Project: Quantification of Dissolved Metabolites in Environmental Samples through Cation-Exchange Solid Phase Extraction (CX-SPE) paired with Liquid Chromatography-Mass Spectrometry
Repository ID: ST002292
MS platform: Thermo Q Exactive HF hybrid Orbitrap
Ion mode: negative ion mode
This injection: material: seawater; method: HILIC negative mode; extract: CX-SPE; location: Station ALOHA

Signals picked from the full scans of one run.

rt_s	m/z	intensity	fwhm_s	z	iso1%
98	265.087	2.1e5	7	-	-
98	146.097	1.9e5	6	-	-
98	273.077	1.8e5	19	-	-
98	268.083	1.8e5	5	-	-
98	189.128	1.7e5	7	-	-
98	210.004	1.5e5	7	-	-
98	239.038	1.4e5	10	-	-
98	155.107	1.3e5	19	-	-
98	359.151	1.3e5	18	-	-
98	185.097	1.3e5	10	-	-
98	223.098	1.2e5	13	-	-
98	259.044	9.7e4	14	-	-
99	134.071	3.8e5	14	-	-
99	215.165	3.8e5	9	-	-
99	175.062	3.7e5	11	-	-
99	148.112	3.6e5	10	-	-
99	177.078	3.5e5	8	-	-
99	123.067	3.5e5	9	-	-
99	135.067	3.2e5	13	-	-
99	97.040	3.2e5	6	-	-
99	224.002	3.0e5	7	-	-
99	173.035	3.0e5	5	-	-
99	210.059	2.9e5	12	-	-
99	149.046	2.8e5	15	-	-
99	69.008	2.7e5	18	-	-
99	161.083	2.6e5	14	-	-
99	119.060	2.5e5	10	-	-
99	121.040	2.4e5	14	-	-
99	227.129	2.0e5	6	-	-
99	243.068	1.9e5	14	-	-
99	207.103	1.9e5	19	-	-
99	227.294	1.8e5	5	-	-
99	227.071	1.8e5	22	-	-
99	198.019	1.7e5	5	-	-
99	199.076	1.7e5	14	-	-
99	217.051	1.7e5	9	-	-
99	129.988	1.7e5	7	-	-
99	249.970	1.6e5	17	-	-
99	111.019	1.6e5	14	-	-
99	249.056	1.5e5	5	-	-
